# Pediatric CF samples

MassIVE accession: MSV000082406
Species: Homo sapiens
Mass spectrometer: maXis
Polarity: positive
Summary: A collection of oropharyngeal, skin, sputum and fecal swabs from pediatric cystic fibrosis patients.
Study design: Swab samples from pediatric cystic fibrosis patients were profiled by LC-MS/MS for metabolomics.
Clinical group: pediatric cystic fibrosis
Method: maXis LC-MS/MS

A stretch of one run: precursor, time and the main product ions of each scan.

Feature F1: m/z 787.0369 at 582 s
787.0375, 100.0
389.2507, 27.4
117.0904, 23.1
447.2924, 22.8
505.3329, 22.2
186.1234, 22.1
784.5615, 20.6
393.2969, 19.3
563.3759, 18.4
175.1324, 17.9
784.0556, 15.5
215.1459, 13.8
621.4172, 13.7
233.1723, 13.2
737.5101, 11.8
157.1224, 11.3
394.2960, 10.8
680.4619, 10.0
273.1852, 9.6
679.4625, 9.3
291.2136, 9.2
564.3837, 9.1
244.1617, 9.1
448.2941, 8.0
622.4147, 7.8
785.0586, 7.8
331.2243, 7.4
503.3158, 6.5
738.5074, 5.7
507.3405, 5.6
234.1724, 5.4
561.3578, 5.1
390.2606, 5.0
115.0760, 4.9
157.1057, 4.7
387.2310, 4.7

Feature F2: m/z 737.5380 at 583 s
365.1355, 100.0
599.4235, 43.9
735.4241, 41.6
366.1343, 27.5
737.5352, 21.0
175.1325, 17.7
157.1207, 17.2
117.0947, 15.1
233.1729, 14.8
337.1055, 14.2
378.1867, 14.2
115.0769, 14.1
261.1709, 13.8
99.0812, 12.3
323.2579, 11.3
284.7073, 10.9
600.4423, 10.9
134.1136, 10.8
291.2173, 10.6
221.1334, 10.4
457.2847, 10.2
349.2538, 10.1
413.2600, 9.9
314.1982, 9.5
407.2950, 9.5
316.2052, 9.4
313.7267, 9.2
532.3965, 9.1
324.2567, 8.2
419.2485, 8.2
734.4844, 8.2
241.1858, 7.7
363.2790, 7.7
133.0832, 7.5
302.7104, 7.4
450.3005, 7.4

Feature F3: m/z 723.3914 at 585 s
723.3888, 100.0
667.3255, 14.2
337.1038, 8.6
668.3367, 7.0
283.2595, 3.2
621.3146, 2.6
611.2620, 2.5
721.4900, 2.4
521.2685, 2.3
721.4038, 2.2
669.3237, 2.1
612.2685, 1.8
593.3200, 1.8
312.0821, 1.6
425.2043, 1.6
267.0833, 1.3
257.1859, 1.2
115.0791, 1.2
149.0589, 1.2
195.0985, 1.2
671.3620, 1.1
181.1157, 1.0
227.1255, 1.0
207.1439, 1.0
537.1955, 1.0
600.4357, 1.0
328.2748, 1.0
423.1895, 1.0
177.1246, 0.9
340.2810, 0.9
221.1124, 0.9
349.1304, 0.9
211.0990, 0.9
136.1209, 0.9
438.2193, 0.9
155.1470, 0.9

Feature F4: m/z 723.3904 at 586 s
723.3895, 100.0
667.3271, 20.1
611.2670, 5.3
668.3291, 4.2
521.2766, 2.9
337.0999, 2.6
669.3329, 2.6
425.2112, 2.5
593.2517, 1.9
721.5041, 1.7
593.3247, 1.5
537.1918, 1.5
424.2049, 1.5
599.4205, 1.5
612.2631, 1.4
594.2554, 1.2
721.4038, 1.1
117.0893, 1.1
555.1994, 0.9
538.2032, 0.9
295.1938, 0.9
95.0476, 0.8
222.1338, 0.8
284.2661, 0.8
397.1442, 0.8
255.0080, 0.8
720.5963, 0.8
99.0798, 0.8

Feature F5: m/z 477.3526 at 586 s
477.3524, 100.0
135.1158, 6.0
107.0853, 4.8
123.1154, 4.5
147.1167, 3.9
111.1184, 3.1
109.1056, 3.0
95.0845, 2.9
159.1156, 2.9
164.1467, 2.8
227.2066, 2.8
127.1157, 2.8
291.1148, 2.7
99.0857, 2.5
45.0620, 2.5
153.0873, 2.5
251.0463, 2.4
171.1370, 2.3
129.0694, 2.2
165.0804, 2.2
221.1867, 2.2
111.0462, 2.1
255.2114, 2.0
284.0329, 2.0
193.0827, 2.0
220.0068, 1.8
475.2855, 1.7

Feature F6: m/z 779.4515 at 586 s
779.4526, 100.0
117.0917, 36.3
115.0744, 29.9
233.1730, 28.7
175.1334, 26.1
157.1210, 20.5
447.2869, 14.3
289.1943, 10.6
737.5074, 9.5
291.2133, 9.4
465.3344, 9.0
389.2482, 8.9
349.2572, 8.8
500.3954, 8.2
505.3330, 8.1
231.1574, 8.0
387.2299, 7.8
563.3723, 7.2
390.2569, 7.1
621.4196, 6.7
365.1373, 6.4
367.2789, 6.2
777.5617, 6.2
440.3186, 6.0
679.4432, 5.9
193.1464, 5.8
215.1624, 5.6
556.3985, 5.4
365.2567, 5.2
425.3079, 5.1
331.2036, 4.9
407.3082, 4.9
99.0755, 4.5
777.4332, 4.5
705.3794, 4.4
97.0641, 4.4

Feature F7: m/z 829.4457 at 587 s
829.4490, 100.0
827.5096, 15.7
755.3669, 13.0
407.2115, 11.6
827.6199, 10.6
826.5768, 8.6
827.0131, 8.2
484.3640, 7.8
756.3617, 7.3
337.0982, 6.8
517.3802, 6.6
826.6148, 6.5
133.0819, 6.4
535.2780, 6.2
153.0920, 6.1
699.3103, 6.1
149.0922, 5.9
182.1156, 5.8
365.2487, 5.8
570.8843, 5.8
426.0659, 5.7
479.2729, 5.6
601.4424, 5.4
317.2458, 5.4
473.2490, 5.4
577.2538, 5.4
595.5239, 5.3
173.1182, 5.3
689.5065, 5.3
176.1338, 5.2
552.3251, 5.2
785.5393, 5.2
251.1309, 5.1
365.1323, 5.1
827.4460, 5.0
315.0968, 4.9

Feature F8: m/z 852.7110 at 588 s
283.2617, 100.0
852.7171, 59.2
284.2639, 23.2
483.3755, 11.5
850.6291, 10.1
850.4495, 9.9
849.6151, 9.8
808.0005, 8.5
351.2535, 8.1
161.0841, 6.9
649.4359, 6.4
849.4462, 6.4
337.1107, 6.2
322.2024, 6.1
540.3971, 6.1
767.4658, 6.0
811.5671, 5.8
295.2480, 5.8
727.0147, 5.7
257.1554, 5.6
606.4196, 5.6
374.2174, 5.5
551.4457, 5.5
567.4276, 5.5
309.2923, 5.5
163.1489, 5.4
507.3911, 5.4
833.5927, 5.3
243.2093, 5.3
445.3158, 5.2
850.5492, 4.9
117.0957, 4.9
517.3023, 4.9
215.1023, 4.8
253.1165, 4.8
270.1408, 4.8

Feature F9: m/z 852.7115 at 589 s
283.2627, 100.0
284.2648, 29.8
852.7086, 24.9
437.3353, 13.8
233.1752, 11.5
183.2072, 10.0
261.1866, 8.9
850.5088, 7.1
850.5491, 6.7
171.1398, 6.6
199.1351, 6.6
109.1180, 6.5
456.8174, 6.2
109.1018, 6.1
849.6743, 5.9
599.4297, 5.8
403.2573, 5.7
507.3681, 5.6
89.0595, 5.6
848.6852, 5.5
251.1645, 5.4
123.0401, 5.4
327.2879, 5.3
401.2138, 5.2
489.3513, 5.1
667.4416, 5.1
753.4724, 5.1
271.2577, 5.1
305.1202, 5.0
341.3333, 5.0
285.1647, 4.9
394.2857, 4.8
700.5378, 4.8
565.4250, 4.8
207.1442, 4.7
140.1164, 4.7

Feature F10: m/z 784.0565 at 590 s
175.1324, 100.0
117.0918, 72.8
780.4484, 52.2
291.2161, 50.5
505.3261, 50.0
233.1761, 49.7
115.0759, 44.2
679.4644, 42.1
309.2227, 41.3
781.5870, 40.2
157.1215, 38.9
272.1802, 38.4
389.2517, 36.9
781.4661, 33.5
337.1072, 31.9
262.2015, 31.8
561.3629, 29.2
185.1154, 28.2
447.2875, 28.1
445.2397, 27.2
737.4994, 26.1
503.3217, 24.3
273.1787, 24.1
446.2695, 24.1
607.5606, 23.9
506.3270, 23.4
599.4329, 23.2
445.2732, 23.1
483.3634, 23.1
331.7259, 22.4
307.2085, 22.2
680.4643, 21.0
476.3351, 20.8
214.1374, 20.2
390.2509, 20.1
448.3090, 20.1

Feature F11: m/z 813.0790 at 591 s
175.1305, 100.0
233.1764, 27.5
811.5770, 27.3
811.5440, 25.8
117.0921, 23.7
809.6832, 22.9
302.2034, 22.4
810.5938, 20.3
349.2605, 20.2
505.3420, 19.4
810.4756, 18.4
157.1200, 17.5
159.1404, 16.1
235.1587, 14.9
813.0744, 14.3
283.2581, 13.5
811.4863, 13.5
808.7024, 13.1
251.1930, 12.7
638.4897, 12.6
215.1732, 12.2
273.1921, 12.2
217.1578, 11.8
87.0479, 11.4
270.7126, 11.1
497.3546, 11.1
206.1420, 11.0
291.2283, 10.5
459.2953, 10.5
299.1460, 10.4
678.6324, 10.4
619.3737, 10.0
621.4288, 10.0
124.0729, 9.9
401.2257, 9.8
407.0571, 9.8

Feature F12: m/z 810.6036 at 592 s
283.2607, 100.0
808.6779, 68.4
175.1323, 51.9
233.1715, 34.9
157.1223, 25.4
291.2144, 25.0
302.1987, 19.0
407.2987, 18.3
810.6143, 16.2
621.4209, 14.4
447.2907, 14.0
622.4381, 13.6
465.3381, 12.6
365.1334, 11.6
117.0889, 11.3
386.7892, 10.9
197.1191, 10.4
328.7442, 10.4
679.4698, 10.2
500.3829, 9.8
177.1175, 9.4
186.1210, 9.3
166.1261, 9.3
272.2713, 9.3
313.1854, 9.2
262.1985, 9.0
292.2149, 8.6
176.1403, 8.3
503.3109, 8.3
807.5241, 8.3
497.3528, 7.9
273.1828, 7.9
442.3304, 7.9
804.5627, 7.9
405.2842, 7.8
447.2570, 7.6

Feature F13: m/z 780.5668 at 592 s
505.3390, 100.0
157.1216, 92.1
233.1749, 68.6
778.5273, 58.5
99.0812, 53.8
117.0926, 51.0
337.1076, 49.1
175.1371, 48.1
349.2675, 44.0
291.2083, 38.9
677.4323, 38.7
371.2440, 38.0
273.1821, 34.2
365.1348, 32.9
447.3110, 32.0
185.1192, 30.8
388.2446, 30.1
523.3932, 29.3
778.5977, 28.6
621.3969, 28.2
563.3831, 27.3
744.6019, 27.1
679.4702, 26.3
773.0734, 25.6
231.1490, 25.2
465.3407, 25.0
145.0926, 24.3
463.3056, 24.3
763.5436, 24.3
301.2047, 24.1
184.0732, 23.9
522.8758, 23.1
115.0789, 22.6
274.1934, 22.0
272.1698, 21.3
371.7336, 21.3

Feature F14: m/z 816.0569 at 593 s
816.0588, 100.0
813.5906, 51.5
813.6381, 40.1
175.1318, 22.0
186.1237, 21.8
737.5050, 20.6
157.1208, 20.0
813.0767, 17.2
505.3438, 17.0
814.0790, 16.1
233.1756, 15.1
291.2174, 15.1
795.5489, 14.4
679.4522, 14.3
622.4178, 13.7
447.2898, 13.3
563.3732, 12.4
117.0925, 12.3
159.1348, 12.1
302.2037, 11.8
418.2850, 11.8
389.2450, 11.1
244.1656, 10.9
625.3309, 10.4
273.1864, 9.7
360.2468, 9.4
215.1451, 9.2
796.5493, 8.9
797.5450, 8.9
315.2918, 8.5
331.2291, 8.5
621.4266, 8.4
564.3748, 8.3
427.1552, 8.0
187.1303, 7.0
99.0426, 6.9

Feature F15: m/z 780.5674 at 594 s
291.2156, 100.0
273.1850, 87.6
349.2568, 87.6
233.1736, 85.4
337.1042, 82.8
234.1746, 66.9
447.2874, 65.4
175.1336, 64.6
117.0912, 55.9
777.5566, 53.8
157.1176, 48.7
778.4502, 47.4
780.5759, 47.2
621.4373, 41.8
323.2519, 40.2
505.3383, 40.2
247.8284, 35.4
423.3589, 34.9
438.7935, 34.6
251.1851, 34.3
485.8356, 34.1
442.3286, 33.1
99.0830, 32.6
389.2885, 32.6
679.4594, 32.6
776.5089, 32.6
406.7975, 31.8
316.2350, 31.5
245.2234, 31.3
108.0924, 30.8
561.3696, 29.7
737.5078, 29.7
206.1388, 29.2
732.5491, 29.0
186.1246, 28.7
778.5301, 28.7

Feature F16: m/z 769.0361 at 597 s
233.1724, 100.0
283.2638, 83.3
175.1322, 74.8
765.6670, 73.9
157.1211, 70.5
766.6618, 64.8
766.4377, 64.2
767.4458, 63.1
767.0538, 60.6
159.1349, 52.9
203.1242, 52.9
766.5542, 47.8
395.3696, 46.6
337.1026, 45.9
365.1344, 44.4
765.4698, 43.5
765.5439, 43.0
765.5931, 42.6
200.1225, 40.1
171.1386, 39.0
533.3712, 38.1
215.1603, 36.7
378.2545, 34.7
437.0964, 34.7
435.2888, 33.8
259.1616, 32.7
292.2187, 31.5
311.1899, 30.6
503.3290, 30.4
754.5461, 28.6
117.0904, 27.2
504.2899, 25.4
271.2087, 25.2
417.2570, 24.3
115.0793, 24.1
223.1645, 23.6

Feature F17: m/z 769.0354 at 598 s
283.2634, 100.0
284.2623, 97.0
765.6573, 93.7
200.1221, 83.8
117.0930, 71.4
157.1236, 70.3
115.0749, 60.7
233.1717, 57.4
765.4530, 54.7
765.5143, 45.6
271.2556, 45.0
766.5326, 44.8
767.5134, 44.2
766.6685, 42.3
229.1390, 39.6
475.2912, 39.0
767.4446, 38.5
145.0861, 37.9
287.2014, 37.6
769.0317, 37.4
766.4735, 37.1
102.0996, 35.7
175.1308, 35.4
117.1498, 34.6
291.2174, 33.8
401.1917, 33.8
313.7203, 33.5
533.3796, 32.7
766.5825, 32.7
365.1339, 31.3
290.7398, 30.0
329.2978, 29.7
331.1941, 28.9
127.0839, 28.6
457.2520, 28.6
367.2681, 28.3

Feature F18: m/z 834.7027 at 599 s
309.2784, 100.0
310.2870, 30.2
834.7026, 29.2
133.0858, 21.8
311.2984, 16.0
538.2706, 13.3
735.3910, 13.3
351.0018, 13.3
831.5757, 13.1
369.0143, 11.6
304.9920, 11.4
707.4006, 11.2
323.0023, 10.8
177.1134, 9.9
337.0983, 9.9
491.3642, 9.4
226.1499, 9.2
832.5984, 9.2
520.4019, 9.1
537.2669, 8.9
770.5343, 8.4
152.0763, 8.3
341.0167, 8.2
276.9919, 8.0
453.1274, 7.8
297.2771, 7.6
293.2526, 7.6
231.1643, 7.4
708.3956, 7.4
302.1895, 7.2
685.3633, 7.1
831.5109, 7.1
265.1918, 7.1
89.0562, 6.9
132.0898, 6.9
499.1429, 6.9

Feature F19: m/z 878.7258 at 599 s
309.2769, 100.0
878.7317, 29.6
533.3820, 29.3
534.3800, 28.1
310.2843, 21.0
876.6710, 11.1
337.1049, 9.3
678.5822, 8.2
864.6202, 7.9
271.2697, 7.8
309.2278, 7.6
505.3746, 7.6
366.1296, 7.0
201.1842, 6.9
875.6528, 6.7
808.6002, 6.5
235.1844, 6.5
233.1713, 6.1
337.2029, 6.0
268.1675, 5.6
876.6005, 5.6
230.9978, 5.5
227.2360, 5.3
417.2709, 5.3
874.6047, 5.2
613.2441, 5.1
713.4621, 5.0
464.3978, 5.0
133.0847, 4.9
699.4556, 4.9
817.0637, 4.9
152.1153, 4.8
275.1935, 4.8
807.5231, 4.8
97.0733, 4.7
199.1329, 4.7

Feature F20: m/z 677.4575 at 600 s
365.1330, 100.0
677.4620, 49.8
337.1043, 28.7
366.1402, 24.2
675.4621, 13.5
243.0994, 9.2
421.2168, 9.1
283.2633, 7.9
674.5138, 7.3
674.4811, 6.1
284.2702, 4.6

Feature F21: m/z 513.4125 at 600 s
513.4114, 100.0
511.3894, 10.5
163.1137, 6.8
135.1176, 5.1
176.1208, 4.0
259.1956, 4.0
154.1319, 3.9
220.1441, 3.8
175.1142, 3.7
495.3878, 3.7
196.9743, 3.5
335.2206, 3.5
376.1320, 3.5
193.0942, 3.1
414.3491, 3.1
389.2990, 2.9
125.0582, 2.8
439.3086, 2.7
209.1173, 2.6
469.3405, 2.6
443.3140, 2.5
496.4374, 2.5
109.0587, 2.4
149.1279, 2.4
233.1432, 2.4
469.3701, 2.4
147.1195, 2.4
96.0867, 2.2
486.3579, 2.2
155.1078, 2.1
369.2217, 2.1

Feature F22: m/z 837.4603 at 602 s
837.4552, 100.0
309.2791, 57.1
310.2763, 17.6
835.7039, 17.0
835.4800, 14.3
834.5851, 13.9
834.6831, 9.0
835.5782, 8.4
833.6222, 7.9
133.0846, 6.9
117.0897, 6.0
337.1075, 6.0
177.1287, 5.7
507.3574, 5.2
425.2613, 4.9
179.1100, 4.8
214.1378, 4.7
323.2573, 4.4
535.3938, 4.4
299.1920, 4.3
227.2355, 4.3
464.5684, 4.2
310.2398, 4.1
610.4094, 4.1
209.1610, 3.9
311.2868, 3.9
523.3818, 3.8
207.1382, 3.8
273.1837, 3.8
309.2226, 3.8
603.4133, 3.8
465.2746, 3.7
337.2978, 3.7
636.5674, 3.7
718.5256, 3.7
523.2933, 3.6

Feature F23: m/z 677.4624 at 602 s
365.1353, 100.0
337.1031, 43.8
677.4600, 34.8
675.4788, 15.2
366.1356, 9.3
675.5336, 8.9
639.4733, 7.4
283.2657, 7.2
361.2376, 6.7
338.1015, 6.5
125.0949, 5.6
227.2000, 5.6
674.4620, 5.2
278.2529, 4.9
131.0876, 4.5
211.0931, 4.5
511.3972, 4.2
505.3426, 4.1

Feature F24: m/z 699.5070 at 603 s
227.1269, 100.0
415.2315, 56.1
398.2249, 30.8
189.1116, 30.1
697.4778, 27.8
397.2245, 25.6
511.4021, 25.4
681.4829, 17.9
171.1003, 17.1
399.2357, 15.4
228.1312, 15.1
355.2798, 15.1
419.2398, 15.0
697.5348, 14.6
149.1041, 14.1
311.2893, 13.9
373.2295, 13.5
417.2173, 13.2
125.0950, 13.1
209.1105, 13.0
416.2258, 13.0
512.4113, 13.0
491.3678, 12.6
245.1383, 12.0
489.3529, 11.0
357.2025, 10.3
305.1987, 10.3
283.2855, 10.2
239.1875, 9.9
146.0959, 9.7
156.1081, 9.7
276.1948, 9.7
360.0273, 9.7
153.0918, 9.5
281.0493, 9.2
281.0920, 9.2

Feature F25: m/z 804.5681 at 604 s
527.2003, 100.0
415.0864, 85.0
283.2643, 61.7
471.1518, 57.8
117.0899, 51.8
583.2798, 51.8
359.0248, 49.3
713.4042, 42.4
714.4183, 40.1
397.0727, 38.2
491.3752, 35.3
453.1306, 33.9
736.5208, 33.4
657.3549, 31.9
528.2247, 30.9
233.1806, 30.4
341.0088, 29.7
175.1309, 29.4
472.1537, 27.3
801.5729, 27.0
765.4460, 23.6
801.0385, 23.3
584.2944, 21.1
802.0370, 20.2
801.5085, 19.9
157.1246, 19.6
425.1408, 18.9
537.2678, 18.2
715.4211, 18.1
735.5502, 17.2
624.5590, 17.0
611.3401, 14.3
327.7446, 14.1
227.1293, 13.7
505.3326, 13.5
231.1583, 13.3

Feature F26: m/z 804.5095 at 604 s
341.0130, 100.0
359.0218, 56.5
283.2619, 51.2
471.1475, 43.7
527.2141, 21.2
397.0723, 19.1
342.0192, 17.8
415.0988, 16.3
583.2789, 15.4
801.5254, 12.8
801.0426, 11.9
313.0158, 11.2
800.5699, 9.4
360.0352, 9.2
295.0128, 9.1
323.0067, 9.0
307.0855, 8.9
365.1383, 8.7
269.0283, 8.6
325.0927, 8.5
409.2262, 8.5
489.3857, 7.2
621.4163, 7.0
584.2573, 6.9
801.6477, 6.8
416.0900, 6.7
801.5754, 6.7
635.3657, 6.6
454.1432, 6.3
802.5437, 6.3
252.0174, 6.2
351.0752, 6.2
233.1789, 6.1
713.3932, 6.1
519.2963, 6.0
800.5294, 6.0

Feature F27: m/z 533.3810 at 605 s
533.3819, 100.0
177.0833, 10.8
193.1233, 10.6
249.1151, 10.4
341.3035, 9.5
149.0539, 8.9
181.1257, 8.9
531.3929, 8.9
318.2469, 8.4
182.1176, 7.8
114.0626, 7.7
233.1178, 7.5
133.1036, 7.3
249.1430, 6.8
165.1230, 6.5
323.2986, 6.3
185.1536, 5.8
261.1357, 5.7
183.1220, 5.5
127.0391, 5.5
250.1103, 5.3
405.1754, 5.0
161.0404, 4.6
211.1693, 4.6
420.3137, 4.6
461.3843, 4.6

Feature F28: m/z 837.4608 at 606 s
837.4611, 100.0
309.2795, 16.1
835.4810, 10.6
310.2865, 4.3
175.1305, 3.8
117.0946, 3.7
835.7091, 3.4
781.4031, 3.1
834.6949, 3.0
835.5623, 2.9
782.4029, 2.5
834.6559, 2.4
640.3483, 2.4
833.4690, 2.3
833.5945, 2.2
621.4181, 2.1
291.2183, 2.1
693.4687, 2.0
834.4744, 2.0
833.5549, 1.8
751.4606, 1.7
834.5244, 1.7
833.6433, 1.6
835.6394, 1.5
208.1737, 1.5
211.1290, 1.5
537.2621, 1.5
505.3217, 1.4
307.2642, 1.4
491.3674, 1.4
133.0847, 1.4
233.1699, 1.3
408.1340, 1.3
523.3851, 1.3
539.2807, 1.3
403.0586, 1.3

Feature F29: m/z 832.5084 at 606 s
639.3370, 100.0
537.2679, 88.9
309.2789, 71.0
279.0848, 24.0
351.0703, 23.6
538.2800, 23.3
481.2010, 23.0
310.2783, 18.6
640.3393, 17.1
509.2743, 16.7
341.0085, 16.0
521.3357, 14.9
423.0887, 14.8
830.6434, 14.7
367.0217, 13.2
435.1914, 12.5
409.2182, 12.1
539.2866, 11.5
435.2222, 11.1
828.6189, 10.6
433.1471, 10.3
829.6010, 10.2
641.3392, 9.8
553.2310, 9.7
829.5606, 9.7
311.2886, 9.5
315.2835, 9.4
830.5331, 9.3
117.0903, 9.1
436.2024, 8.7
381.1451, 8.6
829.6786, 8.5
583.2734, 8.2
322.9947, 8.1
407.1368, 7.8
321.0286, 7.4

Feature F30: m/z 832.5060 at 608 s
537.2690, 100.0
309.2785, 50.1
639.3345, 37.9
481.2044, 22.0
538.2681, 18.0
435.2052, 17.9
611.3405, 14.9
335.1540, 13.4
640.3489, 11.8
437.2095, 11.6
830.5492, 11.0
310.2804, 10.7
279.0840, 10.4
509.2050, 9.9
509.2722, 7.9
425.1524, 7.3
453.1370, 7.2
650.6135, 7.0
277.2087, 6.8
409.2251, 6.5
133.0869, 6.2
323.0116, 6.2
151.1096, 6.1
379.0667, 5.9
379.1425, 5.7
426.1448, 5.4
612.3520, 5.4
297.0978, 5.3
353.1632, 5.2
367.0296, 5.2
385.0356, 5.2
351.0768, 5.1
828.5502, 5.0
350.9973, 5.0
407.1377, 4.9
387.0192, 4.9

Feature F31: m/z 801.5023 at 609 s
355.0276, 100.0
356.0299, 27.7
365.1379, 22.9
262.2542, 22.7
309.0247, 19.8
799.5856, 16.4
635.4550, 16.0
467.1540, 15.2
411.0818, 14.5
799.5349, 14.5
600.5850, 13.0
200.1203, 11.3
533.3308, 10.1
418.2528, 9.9
157.1212, 9.8
389.2538, 9.1
280.2690, 8.9
319.2073, 8.9
219.0289, 8.8
541.2174, 8.7
356.3519, 8.5
175.0642, 8.3
95.0830, 8.1
649.4194, 8.1
196.1326, 8.1
506.3368, 8.0
621.4185, 8.0
782.6144, 8.0
737.5280, 7.8
359.0192, 7.7
447.2882, 7.6
229.1434, 7.4
416.2195, 7.3
261.1805, 7.3
249.1917, 7.2
391.0610, 7.2

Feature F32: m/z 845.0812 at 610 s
845.0809, 100.0
842.5989, 60.4
186.1234, 39.7
175.1325, 33.8
505.3328, 32.7
843.1099, 29.1
302.2070, 28.7
842.1050, 28.4
215.1435, 27.6
621.4145, 26.6
244.1656, 24.7
447.2908, 24.3
563.3759, 22.7
737.4949, 21.0
389.2482, 20.1
233.1744, 18.5
622.4225, 16.9
157.1230, 16.0
291.2172, 14.6
331.2175, 13.9
679.4612, 13.7
273.1864, 13.6
313.1968, 13.2
117.0936, 12.3
795.5483, 11.8
841.5773, 10.8
680.4571, 10.7
371.2459, 9.5
727.4274, 8.9
349.2618, 8.6
115.0784, 8.4
506.3357, 8.4
365.1362, 7.9
564.3727, 7.8
99.0817, 7.5
302.7055, 7.5

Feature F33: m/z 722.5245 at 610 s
283.2598, 100.0
233.1747, 87.0
505.3304, 65.6
175.1329, 45.0
720.6277, 38.2
117.0914, 33.3
157.1228, 26.6
389.2542, 26.4
115.0742, 24.4
284.2724, 24.1
447.2886, 23.4
679.4566, 23.1
719.4988, 22.4
215.1413, 18.9
720.5082, 18.3
166.1289, 17.9
563.3779, 17.5
302.7173, 16.1
411.3566, 16.0
159.1354, 15.9
244.1602, 15.7
429.2795, 15.1
291.2168, 14.8
674.5056, 14.6
409.2607, 14.2
619.3989, 14.0
279.2005, 13.6
525.8614, 13.4
137.1091, 12.9
621.4092, 12.9
720.5579, 12.5
234.1771, 12.2
251.1767, 12.2
371.2370, 12.2
99.0788, 11.9
206.1409, 11.5

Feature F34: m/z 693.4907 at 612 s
693.4900, 100.0
691.5076, 25.3
691.4787, 22.8
211.0916, 15.8
690.4781, 14.0
251.0926, 13.1
227.1287, 11.1
690.5321, 9.1
371.2298, 8.8
383.2112, 8.6
410.2214, 8.5
689.4711, 8.1
375.2152, 7.7
379.2523, 7.7
409.2714, 7.7
534.3909, 7.7
467.3443, 7.7
649.4184, 7.7
411.2845, 7.4
533.3837, 7.3
191.1088, 7.1
253.0985, 7.1
387.2388, 7.0
321.1567, 6.9
347.2609, 6.8
691.9614, 6.8
678.6408, 6.7
519.2899, 6.4
143.1064, 6.3
383.3634, 6.3
399.3182, 6.1
133.0855, 6.1
123.0797, 5.9
223.2462, 5.9
363.3635, 5.9
439.3191, 5.9

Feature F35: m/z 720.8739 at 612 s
283.2633, 100.0
175.1325, 85.1
233.1740, 78.1
718.4855, 56.8
505.3311, 38.2
157.1231, 37.6
284.2671, 35.5
679.4603, 35.2
389.2560, 34.6
717.4772, 33.0
291.2133, 28.1
621.4139, 27.1
407.2923, 22.8
349.2580, 22.2
447.2956, 22.1
563.3647, 21.4
117.0902, 21.4
115.0763, 19.7
215.1607, 18.5
244.1674, 18.4
159.1362, 17.0
186.1212, 15.6
101.0960, 15.2
467.3167, 14.6
234.1794, 14.4
320.7408, 13.8
674.5051, 12.5
367.2933, 12.2
251.1805, 12.0
559.4114, 11.4
253.1593, 11.3
304.2259, 10.8
191.1294, 10.6
465.8318, 10.2
622.4226, 10.0
717.6004, 9.9

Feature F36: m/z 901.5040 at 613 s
901.5035, 100.0
284.2634, 12.8
899.5800, 7.0
461.3779, 7.0
508.1232, 5.9
897.7311, 5.6
897.6859, 5.4
173.1264, 5.3
899.4938, 5.1
635.3380, 4.6
795.5692, 4.3
899.6653, 4.3
235.1603, 4.3
255.2101, 4.0
283.2624, 3.9
676.3226, 3.9
898.7617, 3.9
622.2570, 3.7
897.5841, 3.7
605.2700, 3.6
105.0755, 3.5
311.3018, 3.5
424.3836, 3.5
403.1513, 3.5
177.1105, 3.4
440.0955, 3.4
159.1308, 3.4
435.0519, 3.4
704.5022, 3.4
738.4539, 3.3
104.1090, 3.3
898.6141, 3.3
217.2009, 3.2
363.2917, 3.2
376.9957, 3.2
396.0003, 3.2

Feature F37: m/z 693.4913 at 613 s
693.4871, 100.0
691.4987, 44.7
691.4330, 29.9
233.0791, 19.7
691.5450, 15.8
690.4990, 14.9
632.4471, 14.4
269.1083, 12.9
533.3740, 11.6
409.2161, 9.6
167.0683, 9.1
83.0887, 9.1
447.3802, 8.9
319.1985, 8.6
185.1348, 8.4
610.4642, 8.4
95.0450, 8.3
251.0968, 8.0
163.1509, 7.7
452.3535, 7.7
135.1096, 7.4
498.4724, 7.4
524.3723, 7.3
227.1360, 7.2
484.4166, 7.2
395.2297, 7.2
195.1479, 7.1
175.1192, 7.0
381.1198, 7.0
412.3621, 6.8
689.4604, 6.8
123.1165, 6.7
690.5488, 6.5
95.0835, 6.4
215.0660, 6.4
196.0637, 6.3

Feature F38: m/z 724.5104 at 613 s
233.1745, 100.0
175.1323, 85.4
117.0906, 79.5
291.2130, 50.0
447.2919, 49.0
505.3277, 44.6
283.2633, 44.0
720.6281, 41.0
87.0459, 37.7
621.4156, 33.1
166.1273, 32.8
563.3855, 31.1
215.1496, 30.6
186.1238, 29.1
159.1405, 28.7
157.1213, 28.5
284.2665, 26.3
506.3331, 26.0
389.2537, 25.0
397.3835, 24.6
427.2943, 23.6
429.2738, 22.5
380.2501, 21.9
679.4432, 21.6
331.2270, 20.6
438.2871, 20.3
273.1847, 20.2
99.0812, 20.0
721.5076, 20.0
272.1745, 19.5
302.2087, 19.5
722.5171, 19.2
680.4466, 19.0
390.2453, 18.4
115.0752, 18.2
722.5847, 18.2

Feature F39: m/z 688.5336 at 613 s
387.2425, 100.0
341.3067, 86.7
227.1243, 77.7
233.0809, 76.9
685.4858, 71.2
686.5250, 69.3
239.1580, 68.2
483.3972, 61.0
511.3961, 56.0
391.2334, 54.2
311.1186, 50.0
245.1368, 49.6
109.1028, 48.9
251.0879, 48.9
685.5546, 48.5
431.2286, 45.4
101.0628, 43.9
322.2356, 43.2
383.3412, 43.2
417.3275, 43.2
629.4697, 42.0
155.1069, 41.3
151.1017, 39.8
187.0788, 39.8
252.0915, 39.8
230.1469, 38.6
263.1188, 38.3
311.2880, 37.9
405.2089, 37.9
599.3962, 37.9
628.4587, 37.9
517.3185, 37.1
167.0694, 36.7
395.3065, 35.6
278.1800, 35.2
495.3951, 34.8

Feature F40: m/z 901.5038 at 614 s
901.5045, 100.0
899.6433, 11.5
283.2645, 9.2
284.2643, 8.5
898.7404, 6.5
897.6786, 5.9
899.7506, 5.9
898.5923, 5.6
898.6609, 5.0
147.1154, 4.9
461.3517, 4.8
417.2279, 4.7
779.4927, 4.6
635.3306, 4.4
719.5128, 3.6
899.5088, 3.5
263.1457, 3.5
289.1805, 3.4
573.4251, 3.4
134.0864, 3.3
291.2302, 3.3
227.2272, 3.3
469.3936, 3.1
119.0863, 3.1
373.2308, 3.1
897.7390, 3.1
717.5130, 3.0
274.2116, 3.0
899.3747, 3.0
197.1119, 2.9
325.0794, 2.9
421.2264, 2.9
896.7352, 2.9
600.4828, 2.9
801.4696, 2.9
687.6122, 2.8
